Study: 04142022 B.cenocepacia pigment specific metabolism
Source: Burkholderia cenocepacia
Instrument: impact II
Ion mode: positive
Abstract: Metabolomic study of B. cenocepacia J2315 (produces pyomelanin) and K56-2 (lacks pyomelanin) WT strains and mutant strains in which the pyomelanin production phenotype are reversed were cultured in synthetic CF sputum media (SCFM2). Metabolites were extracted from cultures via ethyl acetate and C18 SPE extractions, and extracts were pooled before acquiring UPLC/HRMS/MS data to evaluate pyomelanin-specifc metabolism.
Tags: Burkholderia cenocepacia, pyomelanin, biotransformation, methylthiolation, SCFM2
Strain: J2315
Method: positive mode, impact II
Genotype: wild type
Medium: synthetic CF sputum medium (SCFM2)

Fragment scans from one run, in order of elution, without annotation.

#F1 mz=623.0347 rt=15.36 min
289.9442:19%
331.9532:20%
333.9521:10%
351.9589:14%
393.9715:31%
413.9794:15%
415.9742:16%
455.9883:20%
475.9954:26%
477.9892:38%
540.0051:69%
541.0100:11%
558.0174:28%
623.0313:100%

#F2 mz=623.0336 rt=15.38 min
125.9905:15%
289.9441:19%
329.9587:13%
331.9547:28%
351.9614:14%
393.9707:34%
413.9769:21%
415.9729:23%
455.9866:27%
475.9939:26%
477.9898:37%
540.0059:81%
558.0173:23%
623.0308:100%

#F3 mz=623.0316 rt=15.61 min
125.9909:13%
269.9371:13%
289.9453:17%
331.9552:21%
351.9602:13%
393.9705:39%
413.9762:30%
415.9709:19%
455.9888:23%
475.9935:24%
477.9898:45%
540.0065:71%
558.0173:28%
623.0319:100%

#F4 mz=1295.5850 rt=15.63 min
659.2869:100%
659.7882:2%
660.2903:37%
661.2936:7%
977.4341:13%
977.9348:15%
978.4388:9%
978.9422:3%
1295.5823:56%

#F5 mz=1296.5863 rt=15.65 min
659.2872:100%
659.7877:2%
660.2908:36%
661.2936:7%
977.4352:16%
977.9345:17%
978.4377:9%
978.9394:3%
1296.5858:44%

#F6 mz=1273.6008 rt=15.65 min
525.1824:3%
581.2435:39%
582.2460:12%
583.2497:2%
637.3054:100%
638.3094:35%
639.3122:7%
1273.6007:65%

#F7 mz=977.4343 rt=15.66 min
659.2863:100%
659.7917:2%
660.2896:38%
661.2934:8%
974.4315:3%
974.9219:4%
975.4280:3%
977.4342:77%

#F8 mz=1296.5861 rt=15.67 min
659.2874:100%
659.7893:3%
660.2911:34%
661.2930:7%
977.4332:11%
977.9348:13%
978.4390:7%
978.9410:2%
1296.5851:31%

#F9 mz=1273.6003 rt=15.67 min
581.2430:15%
582.2460:4%
637.3050:100%
638.3079:34%
639.3125:6%
1273.5992:58%

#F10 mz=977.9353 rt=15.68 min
659.2866:100%
660.2897:39%
661.2942:8%
974.9327:3%
975.4286:2%
977.9351:88%

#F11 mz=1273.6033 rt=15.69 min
581.2424:15%
582.2466:4%
637.3050:100%
638.3082:33%
639.3110:7%
1273.5997:55%

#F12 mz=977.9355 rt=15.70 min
659.2868:100%
660.2911:33%
661.2937:7%
974.9283:2%
977.9344:85%

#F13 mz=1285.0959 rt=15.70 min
581.2418:8%
637.3055:100%
638.3088:37%
639.3123:7%
659.2870:87%
660.2905:28%
661.2940:6%
966.4421:13%
966.9470:17%
967.4514:9%
1273.6028:48%
1274.6061:36%
1275.6063:13%
1285.0948:27%

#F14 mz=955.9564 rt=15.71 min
525.1797:2%
581.2432:26%
582.2468:10%
583.2454:2%
637.3043:100%
638.3085:42%
639.3102:8%

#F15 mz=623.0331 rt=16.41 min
125.9913:13%
329.9573:14%
331.9514:16%
351.9596:21%
393.9704:41%
413.9797:25%
415.9714:22%
455.9865:22%
475.9945:37%
477.9895:29%
540.0060:73%
558.0133:31%
623.0324:100%

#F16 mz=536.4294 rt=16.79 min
277.2145:11%
291.2284:6%
292.2389:5%
305.2431:6%
319.2619:7%
324.2284:11%
347.2933:12%
415.3558:11%
416.3607:10%
419.3479:11%
489.4287:35%
490.4324:12%
536.4270:100%

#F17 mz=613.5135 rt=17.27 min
329.2430:100%
330.2466:15%

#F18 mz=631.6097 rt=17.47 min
320.2932:24%
321.2963:5%
334.3083:100%
335.3127:15%

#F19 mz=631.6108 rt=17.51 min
320.2936:28%
321.2973:5%
334.3081:100%
335.3132:20%

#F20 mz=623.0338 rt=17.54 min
312.3268:100%
313.3300:19%
331.9557:3%
351.9604:2%
393.9713:5%
413.9756:3%
415.9746:2%
455.9865:3%
475.9937:5%
477.9885:6%
540.0064:9%
558.0149:3%
623.0306:12%

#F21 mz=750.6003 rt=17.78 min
189.0167:2%
301.1418:13%
360.3245:3%
413.2665:100%
414.2700:23%
415.2719:4%

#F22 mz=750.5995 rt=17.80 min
171.0064:3%
189.0174:2%
301.1418:11%
360.3244:2%
413.2671:100%
414.2707:23%
415.2734:4%

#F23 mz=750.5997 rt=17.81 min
189.0158:2%
301.1414:13%
413.2662:100%
414.2705:22%
415.2733:3%

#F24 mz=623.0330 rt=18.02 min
331.9544:19%
393.9700:36%
413.9817:24%
477.9895:49%
540.0072:78%
558.0181:33%
623.0306:100%

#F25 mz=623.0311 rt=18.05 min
331.9544:24%
393.9711:40%
413.9760:34%
455.9860:23%
475.9946:29%
477.9913:43%
540.0093:74%
558.0150:25%
623.0341:100%

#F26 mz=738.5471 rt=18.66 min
737.4530:5%
738.5464:100%

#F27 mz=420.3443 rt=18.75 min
85.1011:5%
122.0574:14%
149.0227:21%
420.3442:100%

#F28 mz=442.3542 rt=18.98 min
91.0536:100%
92.0574:5%
350.2935:9%
442.3535:65%

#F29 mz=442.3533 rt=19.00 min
91.0538:100%
92.0568:6%
350.2920:8%
442.3541:41%

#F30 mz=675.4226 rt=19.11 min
200.9518:4%
675.4217:100%

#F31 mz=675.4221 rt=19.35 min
200.9528:3%
675.4208:100%

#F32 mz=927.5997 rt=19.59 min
645.3472:5%
927.5999:100%

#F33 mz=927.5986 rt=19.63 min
645.3497:4%
927.6007:100%

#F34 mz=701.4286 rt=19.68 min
226.9508:5%
701.4290:100%

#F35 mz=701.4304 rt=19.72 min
226.9518:5%
701.4296:100%

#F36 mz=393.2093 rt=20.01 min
144.1380:6%
393.2103:100%

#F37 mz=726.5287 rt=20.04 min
91.0533:3%
111.0437:5%
119.0850:100%
120.0884:10%
129.0542:7%
133.0646:3%
135.0802:6%
681.4702:6%
682.4747:3%
726.5287:21%

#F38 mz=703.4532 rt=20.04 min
158.9637:1%
703.4531:100%

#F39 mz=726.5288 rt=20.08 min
91.0534:3%
111.0433:5%
119.0848:100%
120.0883:10%
129.0538:7%
133.0641:3%
135.0799:7%
681.4706:8%
682.4737:3%
726.5275:22%

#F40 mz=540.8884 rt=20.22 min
64.9766:35%
90.9755:21%
158.9636:11%
200.9519:100%
228.2331:9%
240.2690:8%
242.2842:18%
256.2638:33%
257.2674:9%
270.3157:14%
284.2964:11%
336.9280:12%
478.4984:7%
539.2689:31%

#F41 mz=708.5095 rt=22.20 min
439.2037:25%
495.2659:100%
496.2708:33%
551.3292:48%
552.3331:15%
607.3909:16%
608.3950:6%
663.4537:67%
664.4565:29%
665.4613:7%
706.1484:14%
706.4814:18%
706.8185:8%
708.5106:91%

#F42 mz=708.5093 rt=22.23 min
383.1418:5%
439.2051:29%
440.2063:6%
495.2669:100%
496.2702:32%
551.3293:45%
552.3325:17%
607.3907:14%
608.3921:5%
663.4530:52%
664.4575:23%
706.1484:5%
706.4842:5%
708.5109:66%

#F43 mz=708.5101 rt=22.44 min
383.1402:4%
439.2030:26%
440.2069:6%
495.2654:100%
496.2689:32%
497.2714:4%
551.3284:48%
552.3306:17%
607.3897:15%
608.3967:6%
663.4524:68%
664.4561:23%
665.4571:5%
708.5096:85%

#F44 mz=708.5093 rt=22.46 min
383.1397:3%
439.2045:27%
440.2072:6%
495.2667:100%
496.2700:29%
497.2714:5%
551.3289:49%
552.3330:18%
607.3911:15%
608.3955:6%
663.4528:64%
664.4559:27%
665.4590:6%
708.5101:89%

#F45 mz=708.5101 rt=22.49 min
383.1392:4%
439.2024:26%
440.2067:5%
495.2646:100%
496.2692:29%
497.2727:5%
551.3275:52%
552.3298:20%
607.3903:14%
608.3934:6%
663.4517:65%
664.4543:28%
665.4559:6%
708.5096:86%

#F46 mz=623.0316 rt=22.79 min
351.9595:24%
393.9716:32%
475.9912:34%
540.0051:69%
623.0326:100%

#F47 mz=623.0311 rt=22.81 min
289.9456:29%
393.9697:29%
413.9752:22%
455.9867:26%
475.9925:27%
477.9900:27%
540.0074:65%
558.0159:18%
623.0322:100%

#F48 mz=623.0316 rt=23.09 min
125.9919:12%
289.9429:14%
291.9370:11%
331.9529:24%
351.9602:13%
393.9710:33%
413.9787:22%
415.9721:15%
455.9885:25%
475.9945:38%
477.9901:43%
540.0045:67%
558.0156:33%
623.0314:100%

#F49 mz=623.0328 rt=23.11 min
289.9424:17%
290.9277:11%
291.9404:10%
331.9552:19%
351.9619:16%
393.9714:36%
413.9769:25%
415.9709:17%
455.9872:22%
475.9938:24%
477.9897:37%
540.0060:66%
558.0173:20%
623.0313:100%

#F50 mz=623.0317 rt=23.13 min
125.9909:11%
269.9356:11%
289.9430:13%
331.9544:22%
351.9593:13%
393.9702:32%
413.9771:19%
415.9745:13%
455.9879:30%
475.9930:19%
477.9893:33%
540.0062:63%
558.0153:24%
623.0327:100%

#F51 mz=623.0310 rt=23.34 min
289.9431:13%
331.9535:32%
351.9604:16%
353.9553:11%
393.9716:41%
413.9776:22%
415.9731:17%
455.9890:25%
475.9937:28%
477.9898:44%
540.0055:76%
541.0085:11%
558.0181:27%
623.0316:100%

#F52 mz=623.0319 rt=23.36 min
269.9375:13%
289.9428:14%
329.9590:9%
331.9525:17%
351.9591:14%
393.9696:32%
413.9771:20%
415.9723:20%
455.9878:20%
475.9942:26%
477.9897:34%
540.0058:66%
558.0164:23%
623.0320:100%

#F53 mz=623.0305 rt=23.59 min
269.9368:14%
289.9429:16%
290.9276:11%
331.9547:29%
351.9602:20%
393.9713:41%
413.9756:27%
415.9729:21%
455.9868:22%
475.9941:32%
477.9890:42%
540.0057:78%
558.0172:35%
623.0321:100%

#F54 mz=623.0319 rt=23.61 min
269.9395:12%
289.9443:16%
290.9289:12%
331.9535:22%
351.9618:16%
393.9720:37%
413.9777:19%
415.9731:22%
455.9879:24%
475.9940:32%
477.9898:39%
540.0068:71%
558.0175:26%
623.0322:100%

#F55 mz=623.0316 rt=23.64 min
125.9911:11%
269.9379:13%
289.9436:19%
331.9550:29%
351.9606:19%
393.9708:38%
413.9781:25%
415.9736:18%
455.9883:23%
475.9944:34%
477.9914:43%
540.0069:72%
558.0157:33%
623.0329:100%

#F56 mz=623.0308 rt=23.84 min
125.9908:11%
289.9437:17%
331.9542:24%
351.9594:13%
393.9718:34%
413.9770:22%
415.9741:17%
455.9879:22%
457.9829:9%
475.9943:29%
477.9910:43%
540.0068:72%
558.0169:31%
623.0331:100%

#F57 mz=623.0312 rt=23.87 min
289.9440:14%
290.9281:12%
331.9540:22%
351.9593:16%
393.9699:34%
413.9770:24%
415.9745:20%
455.9892:25%
475.9937:24%
477.9898:43%
540.0074:67%
541.0099:10%
558.0163:25%
623.0317:100%

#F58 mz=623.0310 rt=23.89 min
289.9427:17%
290.9276:11%
331.9550:28%
351.9602:18%
393.9710:40%
413.9780:25%
415.9750:20%
455.9874:26%
457.9815:11%
475.9946:30%
477.9899:40%
540.0062:71%
558.0173:28%
623.0311:100%

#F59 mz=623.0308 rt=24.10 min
125.9912:17%
289.9439:21%
331.9552:27%
351.9613:20%
393.9709:43%
413.9772:36%
415.9742:24%
455.9879:26%
475.9940:34%
477.9900:50%
540.0076:78%
541.0087:14%
558.0182:29%
623.0315:100%

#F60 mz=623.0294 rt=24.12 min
125.9912:16%
289.9446:21%
331.9537:33%
333.9490:15%
351.9605:18%
393.9718:49%
413.9794:28%
415.9735:28%
455.9874:30%
475.9941:44%
477.9894:46%
540.0065:76%
558.0159:37%
623.0323:100%

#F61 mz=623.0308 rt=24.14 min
125.9909:13%
289.9438:14%
290.9269:12%
331.9543:27%
351.9603:20%
393.9698:41%
413.9792:28%
415.9752:26%
455.9884:19%
475.9934:32%
477.9901:44%
540.0067:78%
558.0178:28%
623.0324:100%

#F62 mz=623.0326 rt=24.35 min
269.9368:18%
289.9438:25%
329.9590:11%
331.9543:25%
351.9598:25%
393.9723:48%
413.9766:33%
415.9729:27%
455.9900:37%
475.9931:30%
477.9906:42%
540.0068:86%
558.0179:29%
623.0333:100%

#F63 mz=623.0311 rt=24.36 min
269.9375:13%
289.9426:25%
331.9546:26%
351.9597:18%
393.9710:40%
413.9772:21%
415.9741:21%
455.9892:34%
457.9839:12%
475.9945:30%
477.9889:46%
540.0066:78%
558.0160:29%
623.0306:100%

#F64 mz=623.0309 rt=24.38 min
125.9912:16%
269.9381:14%
289.9450:17%
331.9552:28%
351.9617:22%
393.9709:41%
413.9767:25%
415.9711:25%
455.9881:33%
475.9939:38%
477.9909:43%
540.0070:82%
558.0173:32%
623.0321:100%
